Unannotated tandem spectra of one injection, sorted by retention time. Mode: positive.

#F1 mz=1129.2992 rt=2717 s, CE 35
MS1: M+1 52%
981.6224 100
805.5903 73

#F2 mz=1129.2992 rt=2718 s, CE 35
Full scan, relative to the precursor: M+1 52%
1113.0156 11
1111.3872 17
1086.5400 28
1065.7808 21
1050.1659 100
997.7198 27
929.4802 16
887.7898 55
740.2254 16
702.9506 7

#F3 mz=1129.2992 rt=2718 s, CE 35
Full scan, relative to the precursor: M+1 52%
1086.6912 97
998.6055 35
937.2477 19
893.7356 46
891.3982 39
888.7236 41
597.4705 33
567.3365 100
565.4018 42

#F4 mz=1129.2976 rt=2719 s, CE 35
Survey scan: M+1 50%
1111.6207 33
1093.7629 100
1071.0939 17
1069.2421 16
1050.3397 20
1032.8223 14
1020.3428 8
880.2681 19
879.4978 22
838.6692 14
803.2303 13
772.7424 8
661.8865 20
658.2324 7
431.6915 31
412.3331 6

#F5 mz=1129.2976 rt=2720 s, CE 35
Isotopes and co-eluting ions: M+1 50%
1113.4309 27
1082.4510 11
1044.7206 24
1039.9465 19
1011.4467 15
998.3491 42
969.7108 26
925.8992 20
849.6543 100
785.4970 48
775.3214 26
766.2646 19
587.4307 22

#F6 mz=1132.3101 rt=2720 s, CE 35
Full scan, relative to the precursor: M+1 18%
1114.9963 6
1068.6221 100
1056.2158 7
1047.8948 13
1027.9341 16
999.3933 6
986.5850 6
969.3979 20
955.5389 9
863.7775 18
850.2314 5
849.5465 21
833.0621 46
827.7400 7
645.6431 6
607.3810 12
552.5718 18

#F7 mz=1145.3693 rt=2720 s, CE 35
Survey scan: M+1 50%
1126.7080 16
1104.3448 55
1100.6799 55
1065.2834 18
1064.4418 26
1012.0427 95
821.7542 34
514.5978 100
416.0543 33
351.3482 41

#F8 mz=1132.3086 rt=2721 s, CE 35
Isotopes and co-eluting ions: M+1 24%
1077.9099 100
1059.6571 67
1050.6625 31
956.5931 7
883.7388 21
865.7979 17
825.9896 11
732.4211 6
725.3250 7
699.2888 7
609.3785 40
542.1073 10
539.5090 20

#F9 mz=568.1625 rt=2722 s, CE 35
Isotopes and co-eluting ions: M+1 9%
436.1817 29
435.1681 81
434.1414 28
433.1658 15
405.2383 6
274.1768 19
273.1419 100
272.0853 96
271.0498 83

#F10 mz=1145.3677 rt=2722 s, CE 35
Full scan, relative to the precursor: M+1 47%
1127.4705 27
1126.8352 15
1122.9098 18
1108.9103 100
1060.7057 7
893.5619 8
836.4666 27
778.0204 26
592.2911 18
581.5327 13

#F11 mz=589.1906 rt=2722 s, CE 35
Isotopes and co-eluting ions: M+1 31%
574.3987 4
571.4404 13
559.2327 100
548.5369 8
541.2468 16
523.2801 9
504.8109 5
439.2626 7
437.6942 7
435.1514 9
401.4151 11
399.0566 4
353.3749 7
325.2255 4
323.2151 24
322.2374 8
317.1027 9
311.1588 38
303.0612 5
291.2596 7

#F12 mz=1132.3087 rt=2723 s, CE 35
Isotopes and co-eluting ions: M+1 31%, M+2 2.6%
1132.3187 16
1113.1249 8
1106.1804 66
1054.5691 100
1046.7505 9
1045.5258 9
886.9554 8
866.3541 18
822.3347 22

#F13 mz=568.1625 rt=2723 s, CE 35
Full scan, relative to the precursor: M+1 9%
436.1749 35
435.1572 79
434.1830 32
433.1259 18
405.2303 7
274.1082 18
273.1194 86
272.0911 100
271.0562 95

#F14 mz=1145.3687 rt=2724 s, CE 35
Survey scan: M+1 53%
1091.5927 68
1085.9307 33
1058.6555 10
893.6393 44
824.3530 69
804.1954 70
587.5492 100

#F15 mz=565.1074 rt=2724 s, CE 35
433.1169 44
271.0787 100

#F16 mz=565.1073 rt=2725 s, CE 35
433.1121 43
271.0859 100

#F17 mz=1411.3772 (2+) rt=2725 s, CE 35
1413.8458 38
1308.0944 69
1171.8521 100
1013.1282 46

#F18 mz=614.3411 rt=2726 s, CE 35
604.7598 60
596.1973 93
595.5198 100
584.2117 8
582.3355 60
561.9311 6
556.1276 19
517.3231 12
495.7726 28
482.3452 31
475.4339 12
469.5560 20
251.8475 55

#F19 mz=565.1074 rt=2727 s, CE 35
433.0892 45
271.0580 100

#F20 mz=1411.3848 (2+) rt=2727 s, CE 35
1700.3204 67
1368.0642 23
1354.1125 100
1352.4553 16
1310.1888 59
1107.3568 38
913.4835 83
909.9545 45
442.2509 23

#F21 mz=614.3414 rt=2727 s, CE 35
596.6935 25
595.2045 100
583.2823 8
570.3585 62
528.3764 16
437.4750 41
400.4849 20
385.6505 42
364.3862 20
344.7564 31

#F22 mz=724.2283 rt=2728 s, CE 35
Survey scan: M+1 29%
707.5888 62
706.6672 43
684.9876 100
670.3578 51
624.6719 41
583.9207 43
490.3649 72
459.0424 32
425.1077 95
377.1596 84

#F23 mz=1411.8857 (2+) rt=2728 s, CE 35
1413.5426 66
1230.2847 100
1157.8834 51
1118.3011 100

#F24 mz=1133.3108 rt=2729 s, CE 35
1101.9216 49
1085.3528 21
1034.6826 33
1021.5870 28
1004.7910 100
949.8362 65
863.7461 90
849.7896 30
843.7611 55
820.1689 42
806.2042 36
715.6855 29
710.6458 42
580.4587 75
454.2802 50
427.0178 63

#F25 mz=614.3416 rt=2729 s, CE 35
596.4692 32
595.5492 38
583.9883 30
577.9570 7
568.6229 10
566.3091 30
554.2862 5
552.3316 9
526.1705 14
500.5130 9
485.0106 100
481.9265 13
467.2635 12
459.4561 6
397.0490 15
337.9255 21
333.7979 15
295.7879 10
288.0937 8

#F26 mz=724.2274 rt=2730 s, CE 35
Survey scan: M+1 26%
708.9493 63
691.5285 42
661.0059 24
631.1308 63
566.6105 100
560.4988 46
547.7073 20
542.5485 49
536.2117 28
495.2012 69
461.2690 26
390.3542 57
234.2281 24

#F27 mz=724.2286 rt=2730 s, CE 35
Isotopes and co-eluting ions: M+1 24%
715.6870 95
703.2050 100
679.5560 70
662.5798 16
592.3104 31
562.2400 19
559.2274 26
543.3484 73
461.1445 16
458.9667 11
430.1527 57
414.1497 33
303.2868 39
251.2072 11
213.1582 14
211.1973 42

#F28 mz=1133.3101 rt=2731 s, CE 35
1104.3949 17
1033.2695 34
1030.0417 27
967.8876 100
863.7880 50
849.3312 78
741.0583 56
679.5283 17
651.2540 64
580.7858 28
567.6957 29
553.5482 75
424.2183 25

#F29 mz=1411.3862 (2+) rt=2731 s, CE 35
1623.6510 100
1069.6843 89
1049.6141 50
930.9845 49
674.2544 53
557.0987 44

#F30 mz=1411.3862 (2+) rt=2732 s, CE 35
1392.7335 31
988.2323 100

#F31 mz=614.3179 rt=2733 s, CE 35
596.7211 77
595.7938 28
584.4401 23
579.2259 26
554.0286 11
552.3766 100
522.0818 10
502.5019 15
492.2740 58
485.7734 25
482.4995 49
481.7559 24
470.3510 16
458.2817 36
410.0299 26
248.0872 16
230.0753 23

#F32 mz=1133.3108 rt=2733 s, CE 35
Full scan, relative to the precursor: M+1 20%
1114.8940 17
1104.9801 26
1089.8229 20
1074.9050 39
1063.0562 100
1042.4473 97
1033.6073 67
1017.5811 73
979.4807 63
971.5122 18
934.7755 20
876.5206 57
782.2942 34
776.3112 23
650.5953 40
610.4395 39
606.6361 30
580.6748 19
557.9898 64
553.4188 28
525.2554 17

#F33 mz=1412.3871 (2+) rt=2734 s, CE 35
1231.8998 89
1156.8676 100

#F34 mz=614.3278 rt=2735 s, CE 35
597.2886 33
595.3336 29
578.4913 47
569.3723 25
550.0054 88
548.4415 27
532.4233 20
508.3979 17
492.3066 40
452.2740 84
451.4420 100
437.5144 24
435.2303 41
422.1492 46
411.1614 98
393.4435 80
375.0878 19
314.0900 32
252.2521 37

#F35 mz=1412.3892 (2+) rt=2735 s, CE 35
1981.4366 21
1682.2819 100
1626.8365 95
1326.1044 36
1279.1899 43
1161.4585 32
1130.5178 12
872.7301 74
552.5038 87

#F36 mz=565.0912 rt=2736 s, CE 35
433.1595 44
271.0598 100

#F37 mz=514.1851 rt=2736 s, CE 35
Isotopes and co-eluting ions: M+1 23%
496.1998 7
439.2106 4
385.2751 100

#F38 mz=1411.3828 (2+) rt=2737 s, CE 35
1366.6096 68
1362.7371 100
1351.0591 25
1247.4751 43
542.2594 66

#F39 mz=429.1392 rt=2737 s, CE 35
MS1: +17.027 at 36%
420.0494 10
419.2324 12
411.2413 96
410.3035 34
393.0495 100
392.3140 33
375.3108 11
366.3527 13
364.2658 13
341.1741 17
289.2513 65
273.2325 10
271.1237 18
267.1576 34
249.1719 15
247.2415 49
231.1472 12
228.1599 13
223.0640 25
205.0482 100
181.0335 15
173.0431 38

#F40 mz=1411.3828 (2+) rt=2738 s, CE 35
1394.5518 100

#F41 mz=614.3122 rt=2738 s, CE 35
596.1201 39
595.4383 100
570.1893 6
569.1133 9
568.1844 35
551.3395 10
543.7016 22
524.3608 6
511.2774 31
501.7051 15
482.2321 32
481.3148 76
476.0861 7
452.3070 29
448.4283 5
439.5130 13
436.8755 16
433.7762 15
428.5175 19
367.2661 12
307.1818 9
247.7572 26

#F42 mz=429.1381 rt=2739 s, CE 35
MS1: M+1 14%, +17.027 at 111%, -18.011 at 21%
419.3997 10
411.2444 66
410.4378 36
392.9572 100
375.0751 17
367.0894 10
364.7503 7
355.7958 9
341.0604 14
307.1239 6
291.3586 5
289.0746 36
271.0758 9
267.3323 8
249.0371 9
247.1151 59
223.0300 27
204.9983 71
188.9986 9
181.0961 13
173.0480 34

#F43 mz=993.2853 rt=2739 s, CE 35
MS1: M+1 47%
975.9202 84
975.0464 32
974.3580 94
957.7955 65
951.0408 80
930.5803 62
929.0823 41
926.5537 60
864.0597 54
863.0093 27
861.5803 30
860.9269 100
783.6450 53
745.8661 67
657.4960 18
610.1285 84
598.0741 19
564.2289 54
560.5277 37
559.4141 41
471.5186 19
417.2509 32

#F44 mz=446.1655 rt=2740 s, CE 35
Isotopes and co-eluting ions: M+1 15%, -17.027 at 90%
437.8853 5
436.8985 14
428.9428 71
427.8351 13
410.9068 29
400.2703 46
399.1802 6
393.0167 67
383.2508 100
374.9959 6
365.2119 50
357.0685 9
341.1204 5
289.0940 17
271.2708 7
248.9178 7
247.0929 23
223.0148 24
204.9323 52
189.0730 5
181.1434 16
173.0917 14

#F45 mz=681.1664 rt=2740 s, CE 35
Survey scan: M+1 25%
595.1629 10
519.1844 52
475.2872 6
433.1866 4
271.1678 100

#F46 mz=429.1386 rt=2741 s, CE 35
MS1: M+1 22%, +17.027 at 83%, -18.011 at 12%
419.8938 6
411.2673 60
410.3594 19
393.2061 100
375.2516 8
364.3315 5
357.1196 6
354.8586 4
341.1595 5
325.1773 4
291.1431 6
289.1780 40
271.1817 13
247.0976 51
230.9922 4
228.0414 4
223.0781 38
205.0841 83
189.1105 7
181.0718 15
172.9926 33
145.0781 6

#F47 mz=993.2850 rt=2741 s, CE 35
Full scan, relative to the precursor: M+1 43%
974.2502 8
961.5208 17
933.9342 43
917.5725 25
910.4558 32
903.2292 23
872.0414 47
864.4962 50
846.4642 9
845.6158 65
830.3895 45
829.5789 23
828.2710 35
810.3779 9
669.7165 8
663.4011 100
617.8351 38
589.1761 16
353.1361 58
348.3815 41

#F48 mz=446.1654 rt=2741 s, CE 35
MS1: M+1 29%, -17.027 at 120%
436.7210 9
429.0590 90
428.3891 22
411.0618 37
400.3334 47
393.0677 100
383.2881 49
382.4028 6
375.2010 6
372.1911 5
365.3234 41
307.1714 5
289.1894 28
271.0141 12
249.0259 5
247.1125 37
231.1060 4
223.0995 28
205.0484 68
188.9734 8
181.1001 26
173.0451 10

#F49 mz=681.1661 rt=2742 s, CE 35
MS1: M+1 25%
595.2021 7
519.2547 51
433.0941 5
271.1194 100

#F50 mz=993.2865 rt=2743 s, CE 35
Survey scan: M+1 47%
974.7390 59
918.3125 37
907.3778 22
871.1298 37
860.4634 27
843.4200 54
835.5258 27
829.1696 36
771.3403 25
701.3636 100
699.6208 22
687.2648 28
685.5563 47
678.3597 19
663.1784 33
635.6019 84
551.9200 23
543.3107 54
542.1594 36
517.4260 18
462.4391 24
410.2082 42

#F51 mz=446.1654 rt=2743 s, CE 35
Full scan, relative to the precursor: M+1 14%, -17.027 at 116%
436.9839 10
428.8879 100
427.1994 12
410.9692 46
400.2007 41
393.0643 81
383.3228 59
375.2128 7
371.9168 14
365.2496 27
325.1119 5
307.0982 7
289.1242 20
271.2444 5
247.1304 33
223.1070 24
205.0618 61
181.1709 17
173.0198 26

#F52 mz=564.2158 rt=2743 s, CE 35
546.2203 55
538.2245 72
537.2755 26
501.4812 63
488.2882 74
467.9357 43
431.4564 70
418.3414 32
405.2822 28
401.4625 100
359.2654 62
294.2881 49

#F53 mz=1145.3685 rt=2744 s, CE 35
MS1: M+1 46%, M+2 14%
1127.7993 46
1113.2817 86
1012.5981 47
932.3650 100
888.6663 79
811.4388 95
672.1243 41

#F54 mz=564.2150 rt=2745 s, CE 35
547.3502 62
545.3438 24
538.4133 46
517.4932 39
476.1581 18
473.5432 59
431.5129 100
367.3787 26

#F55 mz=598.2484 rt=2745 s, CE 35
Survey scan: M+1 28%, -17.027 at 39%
581.4557 32
580.3812 91
579.3666 89
566.2469 19
562.7458 30
557.8904 20
554.5446 31
552.9094 28
525.6402 17
524.2800 17
511.5801 37
500.3123 24
494.5318 22
469.0643 17
467.3807 17
464.3882 23
451.1288 100
421.2162 58
412.3665 37
394.4059 34
303.2766 28
290.3526 16

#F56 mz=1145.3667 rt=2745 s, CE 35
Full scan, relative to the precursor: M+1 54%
1127.2228 15
1118.7471 29
1117.1814 100
1110.5378 22
1101.8452 21
1091.2307 41
1090.6177 54
1083.6467 13
1073.1881 11
1014.2158 39
970.1875 24
901.4022 49
870.6014 20
863.3848 10
795.6279 13
644.4509 12
581.3650 31
530.0234 40

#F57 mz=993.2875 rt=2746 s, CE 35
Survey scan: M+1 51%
975.5011 89
971.6926 100
964.4819 14
961.5056 42
960.6400 42
936.5262 26
924.7220 18
918.2740 24
896.8301 74
885.3232 32
878.4694 28
873.0065 17
861.3049 31
788.5571 32
700.3214 15
694.8273 22
640.9507 14
592.4648 16
561.1034 22
499.2504 17
433.2992 23
371.0613 18

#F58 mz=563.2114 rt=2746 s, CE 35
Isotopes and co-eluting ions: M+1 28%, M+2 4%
553.8257 31
547.1854 17
544.6355 29
535.5660 13
531.4373 21
528.2762 5
517.2783 36
491.5317 37
487.7972 18
485.8776 10
469.9023 28
458.6703 9
431.3671 100
410.8009 13
400.2171 53
397.1323 23
355.1021 17
302.7511 8
271.2815 32
269.2875 27
259.1739 11

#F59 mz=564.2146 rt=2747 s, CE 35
545.6334 23
537.3326 47
536.0349 17
535.2672 25
518.3877 29
500.5161 10
431.3431 100
420.0034 29
313.6780 66
312.7182 49
303.1446 21
228.1311 18

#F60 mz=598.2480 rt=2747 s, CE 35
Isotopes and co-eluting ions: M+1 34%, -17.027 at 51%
580.4959 100
579.4542 43
562.3572 35
561.2261 18
554.6878 30
532.4395 15
523.9360 26
510.4649 33
493.1884 11
491.2839 16
487.2309 20
469.3054 27
465.3101 19
451.3875 29
436.5136 16
422.3194 15
395.4364 13
394.3586 23
348.3503 14
333.1604 10
316.8042 11
290.8015 11

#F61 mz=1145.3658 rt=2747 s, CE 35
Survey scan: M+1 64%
1127.3923 36
1101.1747 100
1083.4182 28
1074.2637 85
1013.4438 29
840.4375 53
807.4714 75
804.4403 18
745.5730 71
615.8916 31
607.1545 24
546.1495 30
506.8972 28
466.7244 20

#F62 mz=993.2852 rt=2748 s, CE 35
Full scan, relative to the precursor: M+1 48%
975.6246 37
949.5322 50
945.1888 64
921.5906 58
887.6008 59
864.2091 44
859.8057 51
846.1190 39
842.2484 77
836.5295 41
831.5760 39
815.1974 84
797.3547 56
795.5240 40
792.1359 100
682.4818 39
681.5063 70
639.2639 45
636.7916 52
621.1126 41
602.2630 41
524.5925 41

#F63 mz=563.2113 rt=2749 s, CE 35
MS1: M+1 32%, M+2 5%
548.3464 19
546.1364 26
544.7765 49
537.1371 18
519.5193 15
501.1371 14
498.4573 27
490.2842 20
488.1147 53
480.3617 34
451.1991 29
431.3071 100
413.4990 14
409.1826 32
400.4224 16
382.0220 22
342.0402 11
296.3695 10
271.2996 30
243.0766 14
233.0944 19
218.9486 16

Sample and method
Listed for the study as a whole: Petroselinum crispum, blank sample
Mass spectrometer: LTQ-FT (Thermo Fisher Scientific)
Run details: organism: Petroselinum crispum; cultivar: Paramount; tissue: root; treatment: cultivation shelf grown
Project: LC-MS analysis of parsley
